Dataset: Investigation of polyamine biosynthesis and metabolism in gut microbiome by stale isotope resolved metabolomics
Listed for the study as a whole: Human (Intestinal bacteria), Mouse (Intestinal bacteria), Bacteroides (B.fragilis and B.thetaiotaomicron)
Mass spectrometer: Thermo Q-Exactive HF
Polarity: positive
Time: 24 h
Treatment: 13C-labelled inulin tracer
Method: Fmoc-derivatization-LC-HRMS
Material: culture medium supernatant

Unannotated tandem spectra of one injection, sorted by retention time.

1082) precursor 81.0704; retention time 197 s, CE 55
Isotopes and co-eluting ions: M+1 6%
53.003 ... 2%; 53.039 ... 16%; 54.043 ... 2%; 55.055 ... 2%; 65.039 ... 3%; 66.047 ... 3%; 79.055 ... 73%; 81.070 ... 100%

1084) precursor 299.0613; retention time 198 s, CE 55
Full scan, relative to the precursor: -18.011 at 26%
70.953 ... 5%; 73.047 ... 45%; 74.047 ... 6%; 91.058 ... 100%; 92.057 ... 10%; 93.054 ... 19%; 145.049 ... 6%; 172.949 ... 5%; 225.041 ... 20%; 226.044 ... 12%; 227.040 ... 7%; 266.998 ... 45%; 267.999 ... 45%; 268.996 ... 67%; 283.030 ... 32%; 284.030 ... 39%; 285.028 ... 50%; 299.062 ... 22%

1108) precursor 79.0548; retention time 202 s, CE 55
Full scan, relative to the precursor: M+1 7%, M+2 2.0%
50.016 ... 1%; 51.024 ... 4%; 53.039 ... 33%; 54.043 ... 1%; 55.019 ... 1%; 61.011 ... 3%; 62.019 ... 1%; 63.999 ... 10%; 77.039 ... 4%; 79.055 ... 100%

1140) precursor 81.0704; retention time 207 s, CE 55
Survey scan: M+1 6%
53.003 ... 2%; 53.039 ... 19%; 65.039 ... 3%; 66.047 ... 3%; 79.055 ... 72%; 81.070 ... 100%

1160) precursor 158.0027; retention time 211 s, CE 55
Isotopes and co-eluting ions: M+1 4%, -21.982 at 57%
53.039 ... 3%; 55.935 ... 14%; 57.071 ... 2%; 60.987 ... 2%; 72.938 ... 6%; 78.998 ... 24%; 87.044 ... 3%; 90.948 ... 3%; 95.050 ... 4%; 97.008 ... 100%; 106.992 ... 20%; 120.024 ... 4%; 125.002 ... 44%; 128.950 ... 3%

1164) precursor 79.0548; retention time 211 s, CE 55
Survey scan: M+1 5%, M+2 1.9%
50.016 ... 1%; 51.024 ... 4%; 53.039 ... 34%; 54.043 ... 1%; 55.019 ... 2%; 61.011 ... 4%; 62.019 ... 1%; 63.998 ... 11%; 77.039 ... 5%; 79.055 ... 100%

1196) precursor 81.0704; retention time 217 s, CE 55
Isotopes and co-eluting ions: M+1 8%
53.003 ... 2%; 53.039 ... 17%; 55.055 ... 2%; 65.039 ... 3%; 66.047 ... 3%; 79.055 ... 73%; 81.070 ... 100%

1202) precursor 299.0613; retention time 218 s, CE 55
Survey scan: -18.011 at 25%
73.047 ... 39%; 91.058 ... 100%; 92.057 ... 6%; 99.044 ... 18%; 225.043 ... 8%; 226.044 ... 9%; 227.022 ... 6%; 227.043 ... 7%; 229.021 ... 6%; 266.999 ... 47%; 267.999 ... 47%; 268.997 ... 59%; 269.998 ... 6%; 283.030 ... 42%; 284.031 ... 49%; 285.027 ... 35%; 286.029 ... 6%; 299.061 ... 25%

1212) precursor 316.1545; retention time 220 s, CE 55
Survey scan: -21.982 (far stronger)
57.975 ... 94%; 96.917 ... 100%; 102.140 ... 95%; 212.227 ... 91%

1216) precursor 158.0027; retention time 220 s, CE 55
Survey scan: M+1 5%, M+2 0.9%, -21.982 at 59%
53.039 ... 3%; 55.935 ... 12%; 57.071 ... 2%; 60.987 ... 3%; 72.938 ... 6%; 78.998 ... 22%; 90.948 ... 3%; 95.049 ... 2%; 97.008 ... 100%; 106.992 ... 20%; 120.024 ... 3%; 125.003 ... 44%; 128.951 ... 2%

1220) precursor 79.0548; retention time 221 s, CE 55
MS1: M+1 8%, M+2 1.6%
50.016 ... 1%; 51.024 ... 4%; 53.039 ... 32%; 54.043 ... 1%; 55.019 ... 2%; 61.011 ... 3%; 62.019 ... 1%; 63.999 ... 11%; 77.039 ... 4%; 79.055 ... 100%

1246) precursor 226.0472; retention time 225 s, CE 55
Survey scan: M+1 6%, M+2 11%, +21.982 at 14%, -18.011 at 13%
74.052 ... 11%; 88.067 ... 13%; 90.967 ... 7%; 102.985 ... 3%; 118.032 ... 4%; 118.962 ... 8%; 119.035 ... 3%; 120.039 ... 100%; 136.972 ... 3%; 154.065 ... 3%; 181.075 ... 7%; 199.086 ... 16%

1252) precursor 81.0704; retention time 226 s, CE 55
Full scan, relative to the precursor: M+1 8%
53.003 ... 2%; 53.039 ... 16%; 65.039 ... 3%; 66.047 ... 3%; 79.055 ... 70%; 81.070 ... 100%

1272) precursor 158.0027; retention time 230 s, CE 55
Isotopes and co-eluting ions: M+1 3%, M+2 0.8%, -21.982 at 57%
53.039 ... 2%; 55.935 ... 11%; 60.987 ... 3%; 72.938 ... 5%; 78.998 ... 24%; 90.948 ... 3%; 95.050 ... 4%; 97.008 ... 100%; 106.992 ... 18%; 120.023 ... 3%; 125.003 ... 46%; 128.951 ... 3%

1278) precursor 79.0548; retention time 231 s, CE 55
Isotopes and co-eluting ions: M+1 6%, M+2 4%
50.016 ... 1%; 51.024 ... 4%; 53.039 ... 34%; 54.043 ... 1%; 55.019 ... 2%; 61.011 ... 3%; 62.019 ... 1%; 63.998 ... 11%; 77.039 ... 4%; 79.055 ... 100%

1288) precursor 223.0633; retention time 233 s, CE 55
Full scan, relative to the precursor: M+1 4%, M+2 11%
73.047 ... 30%; 75.026 ... 3%; 79.055 ... 4%; 91.058 ... 46%; 93.070 ... 18%; 149.024 ... 3%; 151.025 ... 4%; 169.034 ... 14%; 207.031 ... 14%; 209.011 ... 100%; 210.014 ... 4%; 214.985 ... 5%

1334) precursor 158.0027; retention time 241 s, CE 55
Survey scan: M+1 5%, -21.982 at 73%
53.039 ... 3%; 55.055 ... 2%; 55.935 ... 13%; 57.071 ... 3%; 72.045 ... 3%; 72.938 ... 6%; 78.998 ... 20%; 90.948 ... 3%; 95.050 ... 5%; 97.008 ... 100%; 106.992 ... 15%; 120.024 ... 4%; 125.002 ... 43%; 128.950 ... 3%; 148.019 ... 2%

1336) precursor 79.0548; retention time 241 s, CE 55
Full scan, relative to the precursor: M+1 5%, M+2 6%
50.016 ... 2%; 51.024 ... 4%; 53.039 ... 35%; 54.043 ... 1%; 55.019 ... 1%; 61.011 ... 4%; 62.019 ... 1%; 63.998 ... 12%; 77.039 ... 4%; 79.055 ... 100%

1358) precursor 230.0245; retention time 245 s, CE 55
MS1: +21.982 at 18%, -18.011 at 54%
57.071 ... 3%; 62.052 ... 4%; 74.007 ... 100%; 74.052 ... 3%; 76.022 ... 2%; 78.968 ... 17%; 88.067 ... 9%; 89.025 ... 8%; 90.967 ... 6%; 96.924 ... 5%; 105.978 ... 3%; 106.962 ... 17%; 107.994 ... 51%; 118.023 ... 17%; 120.039 ... 39%; 122.939 ... 11%; 152.011 ... 10%

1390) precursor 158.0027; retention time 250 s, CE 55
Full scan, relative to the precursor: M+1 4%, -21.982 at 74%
53.040 ... 3%; 55.935 ... 10%; 60.987 ... 2%; 72.045 ... 2%; 72.938 ... 4%; 78.998 ... 20%; 90.948 ... 3%; 95.049 ... 4%; 97.008 ... 100%; 106.992 ... 19%; 120.024 ... 4%; 125.002 ... 47%

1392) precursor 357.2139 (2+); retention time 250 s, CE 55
55.019 ... 15%; 58.066 ... 26%; 67.055 ... 11%; 81.070 ... 86%; 84.081 ... 76%; 87.044 ... 10%; 91.058 ... 24%; 95.086 ... 15%; 99.044 ... 100%; 102.092 ... 45%; 114.565 ... 40%; 115.039 ... 53%; 123.117 ... 58%; 143.094 ... 33%; 145.050 ... 48%; 159.065 ... 77%; 202.107 ... 60%; 216.122 ... 46%

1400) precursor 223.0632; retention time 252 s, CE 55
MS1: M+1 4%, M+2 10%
58.066 ... 2%; 58.996 ... 3%; 61.011 ... 3%; 61.928 ... 2%; 73.048 ... 31%; 75.027 ... 4%; 79.055 ... 4%; 91.058 ... 52%; 93.070 ... 23%; 94.987 ... 3%; 99.092 ... 3%; 121.065 ... 4%; 169.034 ... 15%; 191.002 ... 4%; 207.031 ... 7%; 209.011 ... 100%; 210.011 ... 12%; 214.986 ... 5%

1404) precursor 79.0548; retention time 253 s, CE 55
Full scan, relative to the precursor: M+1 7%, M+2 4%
50.016 ... 1%; 51.024 ... 4%; 53.039 ... 33%; 54.043 ... 1%; 55.019 ... 2%; 61.011 ... 4%; 62.019 ... 1%; 63.999 ... 12%; 77.039 ... 5%; 79.055 ... 100%

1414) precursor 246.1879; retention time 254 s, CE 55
98.078 ... 19%; 103.085 ... 12%; 113.097 ... 36%; 128.116 ... 33%; 138.095 ... 13%; 139.103 ... 21%; 141.119 ... 10%; 143.135 ... 14%; 152.107 ... 14%; 153.114 ... 83%; 154.122 ... 43%; 156.138 ... 10%; 167.126 ... 11%; 168.135 ... 17%; 169.141 ... 100%; 170.149 ... 14%; 183.152 ... 19%; 199.179 ... 30%

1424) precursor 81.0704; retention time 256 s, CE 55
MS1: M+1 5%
53.003 ... 2%; 53.039 ... 17%; 54.043 ... 1%; 55.055 ... 1%; 65.039 ... 3%; 66.047 ... 3%; 79.055 ... 70%; 81.070 ... 100%

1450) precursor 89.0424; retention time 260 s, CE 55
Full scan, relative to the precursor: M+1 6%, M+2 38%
53.003 ... 3%; 57.034 ... 2%; 61.011 ... 77%; 61.029 ... 100%; 71.050 ... 2%; 72.045 ... 3%; 87.005 ... 2%; 89.042 ... 57%

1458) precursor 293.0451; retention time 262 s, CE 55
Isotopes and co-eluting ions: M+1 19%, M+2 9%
69.034 ... 18%; 78.998 ... 17%; 91.058 ... 22%; 97.008 ... 74%; 147.023 ... 26%; 151.036 ... 45%; 165.034 ... 75%; 169.047 ... 19%; 195.026 ... 100%; 196.029 ... 9%; 213.037 ... 42%; 215.049 ... 14%; 219.063 ... 7%; 233.059 ... 22%; 245.042 ... 7%; 249.056 ... 6%; 263.052 ... 11%; 293.046 ... 6%

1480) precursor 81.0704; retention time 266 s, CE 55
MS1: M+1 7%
53.003 ... 2%; 53.039 ... 17%; 65.039 ... 4%; 66.047 ... 3%; 79.055 ... 71%; 81.070 ... 100%

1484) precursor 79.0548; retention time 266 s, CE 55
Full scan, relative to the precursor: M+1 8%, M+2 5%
50.016 ... 1%; 51.024 ... 4%; 53.039 ... 33%; 54.043 ... 1%; 55.019 ... 2%; 61.011 ... 3%; 62.019 ... 1%; 63.999 ... 11%; 77.039 ... 4%; 79.055 ... 100%

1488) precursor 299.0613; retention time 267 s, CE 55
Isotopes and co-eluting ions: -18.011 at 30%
67.020 ... 4%; 73.048 ... 38%; 75.070 ... 5%; 79.883 ... 5%; 91.058 ... 100%; 93.055 ... 14%; 165.072 ... 7%; 225.022 ... 6%; 236.257 ... 7%; 266.999 ... 47%; 267.999 ... 53%; 268.997 ... 81%; 283.030 ... 41%; 284.030 ... 47%; 285.026 ... 45%; 299.061 ... 33%

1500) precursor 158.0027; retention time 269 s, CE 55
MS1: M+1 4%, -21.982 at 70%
53.039 ... 3%; 55.935 ... 9%; 57.071 ... 3%; 60.987 ... 2%; 72.938 ... 4%; 78.998 ... 22%; 90.948 ... 3%; 95.049 ... 4%; 97.008 ... 100%; 106.992 ... 18%; 120.024 ... 5%; 125.002 ... 48%; 128.951 ... 2%

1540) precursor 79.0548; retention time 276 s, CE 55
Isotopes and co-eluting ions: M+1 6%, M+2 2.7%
50.016 ... 1%; 51.024 ... 4%; 53.039 ... 34%; 54.043 ... 1%; 55.019 ... 2%; 61.011 ... 3%; 62.019 ... 1%; 63.998 ... 12%; 77.039 ... 5%; 79.055 ... 100%

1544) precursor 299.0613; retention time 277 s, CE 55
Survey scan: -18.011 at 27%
55.052 ... 4%; 73.048 ... 40%; 91.058 ... 100%; 92.057 ... 8%; 93.055 ... 9%; 104.030 ... 6%; 188.924 ... 5%; 225.043 ... 10%; 226.043 ... 7%; 227.040 ... 8%; 266.998 ... 51%; 267.999 ... 46%; 268.997 ... 73%; 283.029 ... 41%; 284.031 ... 28%; 285.028 ... 47%; 286.031 ... 7%; 299.061 ... 33%

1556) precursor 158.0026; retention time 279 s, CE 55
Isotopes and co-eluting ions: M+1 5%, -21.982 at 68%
53.039 ... 2%; 55.935 ... 9%; 57.071 ... 2%; 72.045 ... 2%; 72.938 ... 2%; 78.998 ... 19%; 90.948 ... 2%; 95.049 ... 4%; 97.008 ... 100%; 106.992 ... 15%; 120.024 ... 5%; 125.002 ... 43%; 148.019 ... 2%

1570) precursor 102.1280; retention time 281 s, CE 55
53.003 ... 2%; 55.055 ... 8%; 57.071 ... 5%; 58.066 ... 7%; 59.050 ... 14%; 60.045 ... 2%; 60.082 ... 9%; 60.987 ... 10%; 61.029 ... 5%; 69.034 ... 7%; 72.081 ... 3%; 73.065 ... 61%; 74.061 ... 14%; 74.069 ... 9%; 74.097 ... 18%; 78.998 ... 18%; 97.008 ... 100%; 102.128 ... 78%

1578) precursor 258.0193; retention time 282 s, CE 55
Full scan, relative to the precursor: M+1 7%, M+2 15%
58.996 ... 2%; 62.052 ... 5%; 72.081 ... 4%; 74.007 ... 46%; 74.052 ... 10%; 86.097 ... 7%; 88.067 ... 5%; 89.006 ... 4%; 89.025 ... 4%; 90.968 ... 5%; 105.001 ... 46%; 107.994 ... 24%; 118.023 ... 6%; 118.032 ... 6%; 119.035 ... 4%; 120.039 ... 100%; 168.945 ... 5%; 173.029 ... 5%

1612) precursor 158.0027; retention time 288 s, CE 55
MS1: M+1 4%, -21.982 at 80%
53.039 ... 3%; 55.935 ... 9%; 72.045 ... 2%; 72.938 ... 5%; 78.998 ... 20%; 90.948 ... 2%; 95.049 ... 4%; 97.008 ... 100%; 106.992 ... 17%; 120.024 ... 3%; 125.002 ... 46%; 128.951 ... 2%; 130.065 ... 7%; 148.018 ... 2%

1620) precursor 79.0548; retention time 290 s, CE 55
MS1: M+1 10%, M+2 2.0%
50.016 ... 1%; 51.024 ... 4%; 53.039 ... 34%; 54.043 ... 1%; 55.019 ... 2%; 61.011 ... 4%; 62.019 ... 1%; 63.998 ... 13%; 77.039 ... 5%; 79.055 ... 100%

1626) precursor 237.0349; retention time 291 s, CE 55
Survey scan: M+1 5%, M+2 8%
58.996 ... 21%; 86.006 ... 9%; 86.052 ... 7%; 86.990 ... 10%; 87.010 ... 3%; 87.055 ... 100%; 100.022 ... 36%; 105.001 ... 6%; 113.025 ... 5%; 115.032 ... 24%; 118.032 ... 4%; 131.035 ... 3%; 132.011 ... 8%; 133.042 ... 5%; 146.027 ... 3%; 147.004 ... 8%; 159.030 ... 4%; 191.029 ... 4%

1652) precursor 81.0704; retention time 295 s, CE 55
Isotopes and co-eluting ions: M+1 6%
53.003 ... 2%; 53.039 ... 18%; 65.039 ... 4%; 66.047 ... 3%; 79.055 ... 75%; 81.070 ... 100%

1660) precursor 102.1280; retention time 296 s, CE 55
55.055 ... 7%; 57.071 ... 4%; 58.066 ... 8%; 59.050 ... 11%; 60.082 ... 7%; 60.987 ... 8%; 61.029 ... 6%; 69.034 ... 6%; 72.081 ... 3%; 73.065 ... 45%; 74.061 ... 14%; 74.069 ... 7%; 74.097 ... 16%; 78.998 ... 19%; 97.008 ... 100%; 102.128 ... 70%

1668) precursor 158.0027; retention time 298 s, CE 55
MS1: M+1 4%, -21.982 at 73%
53.039 ... 3%; 55.935 ... 8%; 60.987 ... 2%; 72.045 ... 2%; 72.938 ... 3%; 78.998 ... 21%; 95.049 ... 4%; 97.008 ... 100%; 106.992 ... 17%; 120.024 ... 4%; 125.002 ... 44%; 128.951 ... 2%; 148.018 ... 3%

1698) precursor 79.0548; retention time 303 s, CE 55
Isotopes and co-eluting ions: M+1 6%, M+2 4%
50.016 ... 1%; 51.024 ... 4%; 53.039 ... 35%; 54.043 ... 1%; 55.019 ... 2%; 61.011 ... 4%; 62.019 ... 1%; 63.998 ... 12%; 77.039 ... 5%; 79.055 ... 100%

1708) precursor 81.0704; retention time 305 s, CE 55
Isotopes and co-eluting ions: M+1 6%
53.003 ... 2%; 53.039 ... 16%; 54.043 ... 1%; 55.055 ... 2%; 65.039 ... 4%; 66.047 ... 3%; 79.055 ... 71%; 81.070 ... 100%

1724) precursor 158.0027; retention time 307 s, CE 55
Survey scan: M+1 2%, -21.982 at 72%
53.039 ... 4%; 55.935 ... 7%; 57.071 ... 3%; 60.987 ... 2%; 72.938 ... 3%; 78.998 ... 19%; 95.050 ... 4%; 97.008 ... 100%; 106.992 ... 15%; 120.023 ... 5%; 125.003 ... 42%; 148.018 ... 2%

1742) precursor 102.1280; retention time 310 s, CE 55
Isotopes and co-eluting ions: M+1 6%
53.003 ... 2%; 55.055 ... 7%; 56.050 ... 2%; 57.071 ... 7%; 58.066 ... 9%; 59.050 ... 12%; 60.082 ... 8%; 60.987 ... 8%; 61.029 ... 6%; 69.034 ... 8%; 72.082 ... 3%; 73.065 ... 55%; 74.061 ... 15%; 74.069 ... 9%; 74.097 ... 18%; 78.998 ... 20%; 97.008 ... 100%; 102.128 ... 79%

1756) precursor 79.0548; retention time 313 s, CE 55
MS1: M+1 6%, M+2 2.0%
50.016 ... 1%; 51.024 ... 3%; 53.039 ... 33%; 54.043 ... 1%; 55.019 ... 2%; 61.011 ... 4%; 62.019 ... 1%; 63.998 ... 12%; 77.039 ... 4%; 79.055 ... 100%

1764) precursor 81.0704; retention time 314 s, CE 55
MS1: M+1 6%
53.003 ... 2%; 53.039 ... 16%; 54.043 ... 2%; 65.039 ... 3%; 66.047 ... 2%; 79.055 ... 68%; 81.070 ... 100%

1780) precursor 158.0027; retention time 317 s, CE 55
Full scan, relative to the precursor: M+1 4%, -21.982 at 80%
53.039 ... 4%; 55.935 ... 8%; 57.071 ... 2%; 72.045 ... 3%; 72.938 ... 4%; 78.998 ... 18%; 95.049 ... 5%; 97.008 ... 100%; 106.992 ... 16%; 120.024 ... 5%; 125.003 ... 43%

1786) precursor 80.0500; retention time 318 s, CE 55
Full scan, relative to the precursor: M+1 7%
51.024 ... 1%; 53.003 ... 1%; 53.039 ... 18%; 54.043 ... 1%; 55.019 ... 1%; 61.011 ... 1%; 63.998 ... 3%; 65.039 ... 1%; 66.047 ... 1%; 77.039 ... 1%; 80.050 ... 100%

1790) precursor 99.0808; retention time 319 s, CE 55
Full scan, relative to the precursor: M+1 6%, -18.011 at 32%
53.039 ... 4%; 55.055 ... 17%; 57.034 ... 5%; 79.055 ... 25%; 81.070 ... 100%; 82.074 ... 5%; 99.081 ... 16%

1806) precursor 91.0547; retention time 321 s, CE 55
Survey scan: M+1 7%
65.039 ... 16%; 66.043 ... 1%; 91.055 ... 100%

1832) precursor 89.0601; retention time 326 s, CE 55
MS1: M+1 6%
61.029 ... 100%; 71.050 ... 3%; 72.045 ... 4%; 89.060 ... 4%

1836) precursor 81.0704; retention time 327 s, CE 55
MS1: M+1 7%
53.003 ... 2%; 53.039 ... 18%; 54.043 ... 2%; 65.039 ... 3%; 66.047 ... 3%; 79.055 ... 72%; 81.070 ... 100%

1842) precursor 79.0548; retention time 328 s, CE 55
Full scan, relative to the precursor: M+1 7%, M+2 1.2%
50.016 ... 1%; 51.024 ... 5%; 53.003 ... 1%; 53.039 ... 35%; 54.043 ... 1%; 55.019 ... 1%; 61.011 ... 3%; 62.019 ... 1%; 63.998 ... 11%; 77.039 ... 4%; 79.055 ... 100%

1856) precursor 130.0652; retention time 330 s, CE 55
86.097 ... 3%; 88.113 ... 100%; 89.116 ... 3%; 130.065 ... 15%

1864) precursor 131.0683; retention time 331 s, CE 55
86.097 ... 3%; 88.112 ... 100%; 89.116 ... 13%; 131.068 ... 11%

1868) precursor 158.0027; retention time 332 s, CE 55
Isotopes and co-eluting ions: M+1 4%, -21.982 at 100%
53.039 ... 4%; 55.935 ... 7%; 57.071 ... 2%; 60.987 ... 2%; 72.045 ... 4%; 72.938 ... 3%; 78.998 ... 17%; 95.050 ... 6%; 97.008 ... 100%; 106.992 ... 17%; 120.024 ... 4%; 125.002 ... 43%

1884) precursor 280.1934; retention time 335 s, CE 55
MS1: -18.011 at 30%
73.047 ... 31%; 91.058 ... 73%; 98.078 ... 12%; 113.097 ... 20%; 115.112 ... 9%; 126.100 ... 11%; 128.116 ... 10%; 141.119 ... 29%; 149.023 ... 65%; 150.026 ... 17%; 154.122 ... 10%; 156.138 ... 29%; 167.125 ... 7%; 171.157 ... 10%; 185.136 ... 13%; 223.027 ... 9%; 225.043 ... 16%; 266.999 ... 100%

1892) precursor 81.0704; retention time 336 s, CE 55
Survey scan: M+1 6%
53.003 ... 2%; 53.039 ... 16%; 65.039 ... 3%; 66.047 ... 3%; 79.055 ... 70%; 81.070 ... 100%

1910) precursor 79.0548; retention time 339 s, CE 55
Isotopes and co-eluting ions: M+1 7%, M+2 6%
50.016 ... 1%; 51.024 ... 4%; 53.039 ... 32%; 54.043 ... 1%; 55.019 ... 2%; 61.011 ... 4%; 62.019 ... 1%; 63.998 ... 13%; 77.039 ... 4%; 79.055 ... 100%

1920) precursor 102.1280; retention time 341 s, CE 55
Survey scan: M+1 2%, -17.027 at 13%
55.055 ... 8%; 57.071 ... 6%; 58.066 ... 9%; 59.050 ... 15%; 60.045 ... 2%; 60.082 ... 8%; 60.987 ... 9%; 61.029 ... 7%; 69.034 ... 7%; 72.082 ... 3%; 73.065 ... 57%; 74.061 ... 17%; 74.069 ... 9%; 74.097 ... 20%; 78.998 ... 20%; 97.008 ... 100%; 102.128 ... 90%

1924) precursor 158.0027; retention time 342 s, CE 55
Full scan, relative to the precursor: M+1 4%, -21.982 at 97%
53.039 ... 4%; 55.935 ... 7%; 57.071 ... 3%; 72.045 ... 3%; 72.938 ... 3%; 78.998 ... 19%; 95.049 ... 5%; 97.008 ... 100%; 106.992 ... 14%; 120.023 ... 4%; 125.002 ... 46%; 148.018 ... 3%

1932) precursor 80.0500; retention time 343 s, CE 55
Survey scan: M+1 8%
51.024 ... 1%; 53.003 ... 1%; 53.039 ... 17%; 54.043 ... 1%; 55.019 ... 1%; 61.011 ... 1%; 63.999 ... 3%; 65.039 ... 1%; 66.047 ... 1%; 77.039 ... 1%; 80.050 ... 100%

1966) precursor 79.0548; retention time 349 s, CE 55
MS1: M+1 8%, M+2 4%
50.016 ... 1%; 51.024 ... 3%; 53.039 ... 33%; 54.043 ... 1%; 55.019 ... 1%; 61.011 ... 4%; 62.019 ... 1%; 63.998 ... 13%; 77.039 ... 4%; 79.055 ... 100%

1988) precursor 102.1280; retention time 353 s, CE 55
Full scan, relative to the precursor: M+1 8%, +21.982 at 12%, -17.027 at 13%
53.003 ... 2%; 55.055 ... 9%; 57.071 ... 5%; 58.066 ... 9%; 59.050 ... 16%; 60.045 ... 2%; 60.082 ... 9%; 60.987 ... 7%; 61.029 ... 6%; 69.034 ... 9%; 72.082 ... 4%; 73.065 ... 67%; 74.061 ... 16%; 74.069 ... 10%; 74.097 ... 21%; 78.998 ... 20%; 97.008 ... 96%; 102.128 ... 100%

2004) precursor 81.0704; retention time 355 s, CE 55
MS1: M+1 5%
53.003 ... 2%; 53.039 ... 17%; 55.055 ... 2%; 65.039 ... 3%; 66.047 ... 3%; 79.055 ... 71%; 81.070 ... 100%

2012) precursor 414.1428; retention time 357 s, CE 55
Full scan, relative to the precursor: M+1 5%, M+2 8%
55.019 ... 91%; 98.078 ... 57%; 113.097 ... 77%; 120.978 ... 63%; 126.100 ... 49%; 138.095 ... 71%; 139.103 ... 74%; 141.119 ... 100%; 152.106 ... 55%; 153.114 ... 46%; 154.122 ... 99%; 155.098 ... 82%; 167.125 ... 46%; 170.117 ... 98%; 172.133 ... 66%; 182.145 ... 53%; 183.121 ... 95%; 196.124 ... 48%

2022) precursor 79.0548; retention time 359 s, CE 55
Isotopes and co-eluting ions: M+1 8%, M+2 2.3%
50.016 ... 1%; 51.024 ... 4%; 53.039 ... 34%; 54.043 ... 1%; 55.019 ... 2%; 61.011 ... 4%; 62.019 ... 1%; 63.998 ... 13%; 77.039 ... 5%; 79.055 ... 100%

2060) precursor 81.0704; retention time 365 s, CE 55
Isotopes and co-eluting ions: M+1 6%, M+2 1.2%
53.003 ... 2%; 53.039 ... 17%; 55.055 ... 2%; 65.039 ... 3%; 66.047 ... 3%; 79.055 ... 69%; 81.070 ... 100%

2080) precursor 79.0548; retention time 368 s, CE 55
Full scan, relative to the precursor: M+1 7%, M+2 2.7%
50.016 ... 1%; 51.024 ... 4%; 53.039 ... 36%; 54.043 ... 1%; 55.019 ... 2%; 61.011 ... 5%; 63.998 ... 15%; 77.039 ... 5%; 79.055 ... 100%

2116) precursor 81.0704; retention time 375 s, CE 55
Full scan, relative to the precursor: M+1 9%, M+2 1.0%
53.003 ... 2%; 53.039 ... 16%; 54.043 ... 2%; 56.966 ... 1%; 65.039 ... 3%; 66.047 ... 3%; 79.055 ... 72%; 81.070 ... 100%

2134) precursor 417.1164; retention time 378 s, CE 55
98.078 ... 33%; 113.097 ... 34%; 139.103 ... 33%; 141.119 ... 60%; 153.115 ... 25%; 154.122 ... 50%; 155.098 ... 42%; 167.125 ... 25%; 168.101 ... 27%; 169.112 ... 36%; 170.117 ... 100%; 172.133 ... 31%; 182.116 ... 31%; 183.120 ... 91%; 196.124 ... 36%; 198.139 ... 53%; 231.123 ... 25%; 232.127 ... 62%

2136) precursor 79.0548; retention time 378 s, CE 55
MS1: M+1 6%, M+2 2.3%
50.016 ... 1%; 51.024 ... 4%; 53.039 ... 38%; 54.043 ... 1%; 55.019 ... 2%; 61.011 ... 5%; 62.019 ... 1%; 63.998 ... 12%; 77.039 ... 4%; 79.055 ... 100%
